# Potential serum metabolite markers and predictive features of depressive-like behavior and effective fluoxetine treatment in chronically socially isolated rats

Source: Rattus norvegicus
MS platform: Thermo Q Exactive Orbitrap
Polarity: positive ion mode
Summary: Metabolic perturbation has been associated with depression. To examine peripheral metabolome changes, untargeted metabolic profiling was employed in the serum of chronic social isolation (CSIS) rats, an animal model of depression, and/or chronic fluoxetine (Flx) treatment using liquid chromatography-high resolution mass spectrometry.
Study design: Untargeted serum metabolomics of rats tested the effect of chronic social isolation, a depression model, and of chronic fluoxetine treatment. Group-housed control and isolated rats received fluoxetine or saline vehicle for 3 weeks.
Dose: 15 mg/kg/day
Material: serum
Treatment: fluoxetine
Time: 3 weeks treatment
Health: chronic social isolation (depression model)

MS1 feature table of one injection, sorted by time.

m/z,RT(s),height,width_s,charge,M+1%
133.063,1629,3.0e4,73,-,-
100.072,1629,2.4e4,30,-,-
125.015,1632,1.7e5,97,-,-
67.042,1639,2.3e5,36,-,-
165.925,1639,2.6e4,166,-,-
84.081,1642,5.8e5,23,-,-
60.056,1642,1.9e5,70,-,-
138.066,1642,2.2e4,153,-,-
123.085,1645,8.7e5,60,-,-
105.042,1645,6.0e5,10,-,-
64.016,1645,5.3e5,23,-,-
83.068,1645,1.2e5,63,-,-
83.052,1645,9.9e4,20,-,-
83.040,1645,5.8e4,13,-,-
121.039,1645,2.1e4,110,-,-
60.045,1652,6.2e5,23,-,-
108.068,1652,3.5e5,53,-,-
82.048,1652,3.4e5,20,-,-
66.034,1652,1.3e5,210,-,-
80.032,1652,2.4e4,23,-,-
97.063,1652,2.2e4,33,-,-
61.040,1655,9.3e5,17,-,-
105.042,1655,6.5e5,70,-,-
67.042,1655,2.0e5,17,-,-
192.944,1655,2.0e4,141,-,-
120.055,1658,1.2e5,179,-,-
84.081,1665,5.6e5,13,-,-
84.057,1668,5.9e5,23,-,-
130.086,1668,3.4e5,43,-,-
83.040,1668,5.7e4,40,-,-
79.029,1675,3.6e5,517,-,-
72.081,1675,1.9e5,63,-,-
83.080,1675,5.4e4,23,-,-
76.039,1675,5.1e4,17,-,-
108.068,1678,3.4e5,27,-,-
67.042,1678,2.2e5,37,-,-
100.079,1678,4.0e4,23,-,-
240.105,1678,3.5e4,30,-,-
84.057,1682,7.3e5,20,-,-
84.081,1682,6.9e5,20,-,-
64.016,1682,5.0e5,27,-,-
109.521,1682,2.3e4,158,-,-
238.111,1682,2.2e4,37,-,-
241.001,1682,1.9e4,142,-,-
132.055,1685,6.0e4,199,-,-
100.079,1685,4.5e4,20,-,-
60.045,1688,9.7e5,40,-,-
106.052,1688,4.8e4,53,-,-
223.106,1688,2.8e4,97,-,-
80.032,1688,2.1e4,60,-,-
61.040,1692,1.4e6,43,-,-
118.086,1692,1.2e6,73,-,-
74.096,1692,6.8e5,47,-,-
110.521,1692,2.6e4,50,-,-
810.597,1692,2.0e4,84,-,-
88.039,1695,5.0e5,20,-,-
72.081,1695,1.9e5,17,1,6
60.081,1695,4.2e4,74,-,-
238.104,1695,3.5e4,50,-,-
83.052,1699,1.3e5,30,-,-
191.962,1699,3.0e4,50,-,-
83.068,1702,1.4e5,17,-,-
100.072,1702,4.8e4,118,-,-
92.110,1702,2.0e4,30,-,-
84.081,1705,8.1e5,57,-,-
116.070,1705,6.4e5,441,-,-
90.055,1705,5.0e5,157,-,-
82.048,1705,3.3e5,13,-,-
105.110,1705,1.7e5,167,-,-
133.063,1705,3.1e4,40,-,-
131.533,1705,2.7e4,24,-,-
111.020,1705,2.6e4,80,-,-
89.042,1705,2.6e4,108,-,-
123.085,1709,5.8e5,54,-,-
108.068,1709,3.9e5,105,-,-
87.100,1709,3.2e4,152,-,-
240.105,1709,2.9e4,17,-,-
92.037,1709,2.8e4,208,-,-
232.988,1709,2.6e4,104,-,-
105.044,1709,2.4e4,13,-,-
235.089,1709,2.2e4,401,-,-
282.278,1709,2.2e4,70,-,-
109.022,1709,2.2e4,88,-,-
300.201,1709,2.1e4,24,-,-
254.093,1712,1.9e4,358,-,-
60.045,1715,1.3e6,27,-,-
83.080,1715,8.8e4,24,-,-
80.033,1715,2.3e4,44,-,-
88.039,1722,6.0e5,37,-,-
67.042,1722,2.6e5,71,-,-
72.081,1722,2.0e5,96,-,-
101.071,1722,1.7e5,115,-,-
83.069,1722,1.6e5,20,-,-
83.074,1722,3.7e4,102,-,-
62.037,1722,2.0e4,159,-,-
106.052,1726,5.0e4,64,-,-
127.039,1726,3.3e4,74,-,-
83.040,1729,8.5e4,34,-,-
172.956,1732,6.6e4,118,-,-
89.506,1732,2.6e4,88,-,-
130.533,1732,2.5e4,82,-,-
110.020,1736,2.9e5,128,-,-
174.953,1736,2.4e4,145,-,-
83.080,1739,8.5e4,44,-,-
83.051,1739,6.7e4,24,-,-
110.522,1739,2.6e4,64,-,-
130.050,1739,2.5e4,108,-,-
83.058,1742,8.3e5,58,-,-
145.049,1742,7.7e4,68,-,-
356.351,1742,4.0e4,146,-,-
199.975,1742,3.5e4,87,-,-
382.330,1742,2.3e4,108,-,-
60.045,1746,1.4e6,44,1,3
118.086,1746,1.2e6,68,-,-
84.057,1746,9.2e5,68,1,6
74.096,1746,5.4e5,103,-,-
102.066,1746,3.2e5,162,-,-
213.982,1746,1.0e5,172,-,-
369.354,1746,3.2e4,34,-,-
215.979,1746,2.8e4,81,-,-
129.138,1746,2.7e4,81,-,-
283.262,1746,2.6e4,31,-,-
83.067,1749,1.2e5,17,-,-
146.117,1749,3.0e4,37,-,-
758.566,1749,2.8e4,118,-,-
230.914,1749,2.6e4,105,-,-
133.063,1749,2.6e4,51,-,-
83.063,1753,7.2e5,51,-,-
84.057,1756,7.1e5,24,-,-
101.073,1756,3.4e4,20,-,-
124.089,1759,3.0e4,38,-,-
62.043,1766,2.7e4,115,-,-
83.077,1770,3.0e4,51,-,-
100.079,1770,3.0e4,31,-,-
225.959,1770,2.2e4,58,-,-
97.076,1770,2.2e4,14,-,-
106.052,1777,3.7e4,21,-,-
83.068,1780,1.1e5,58,-,-
342.336,1794,8.2e5,14,1,20
86.096,1794,7.2e5,14,-,-
88.039,1794,7.0e5,79,-,-
366.336,1794,4.1e5,14,1,24
370.367,1794,3.7e5,14,1,26
82.048,1794,3.1e5,24,-,-
390.336,1794,2.2e5,14,1,33
105.110,1794,2.0e5,14,-,-
368.352,1794,1.9e5,14,-,-
118.122,1794,1.5e5,14,-,-
88.112,1794,1.4e5,14,-,-
156.042,1794,6.5e4,14,-,-
129.138,1794,4.5e4,10,-,-
106.052,1794,4.1e4,63,-,-
94.065,1794,2.8e4,45,-,-
90.977,1794,2.7e4,31,-,-
340.320,1794,2.6e4,21,-,-
382.330,1794,2.4e4,24,-,-
60.045,1801,4.2e5,31,-,-
118.086,1815,8.9e5,21,-,-
90.055,1818,4.8e5,45,-,-
133.063,1818,2.3e4,52,-,-
156.042,1822,2.8e4,21,-,-
84.057,1825,4.2e5,18,-,-
83.080,1825,2.9e4,18,-,-
83.069,1829,6.7e4,38,-,-
64.016,1839,1.8e5,18,-,-
83.081,1850,4.9e4,25,-,-
84.057,1853,4.6e5,35,-,-
60.045,1853,4.4e5,39,-,-
64.016,1853,2.4e5,39,-,-
141.102,1853,2.1e4,21,-,-
108.068,1860,3.7e5,106,-,-
118.086,1864,8.0e5,60,-,-
82.048,1864,2.7e5,25,-,-
66.034,1864,7.0e4,81,-,-
83.080,1864,4.2e4,28,-,-
100.072,1864,2.0e4,32,-,-
104.107,1867,1.2e6,18,-,-
342.336,1867,5.6e5,14,1,26
366.336,1867,3.5e5,14,1,24
370.367,1867,2.9e5,14,1,27
64.016,1867,1.9e5,11,-,-
390.336,1867,1.7e5,14,1,27
368.352,1867,1.3e5,14,1,24
118.122,1867,8.8e4,14,-,-
230.211,1867,2.7e4,14,-,-
133.063,1867,2.1e4,60,-,-
414.336,1867,2.0e4,25,-,-
61.040,1871,5.5e5,28,-,-
84.057,1871,3.8e5,28,-,-
83.068,1871,6.1e4,49,-,-
83.058,1878,3.3e5,11,-,-
90.055,1881,5.1e5,124,-,-
60.045,1881,4.3e5,32,-,-
130.086,1881,4.3e5,124,-,-
151.096,1881,5.1e4,106,-,-
106.052,1881,3.5e4,49,-,-
104.107,1885,1.3e6,18,-,-
81.047,1885,3.8e4,53,-,-
83.071,1885,3.4e4,32,-,-
71.013,1885,3.3e4,311,-,-
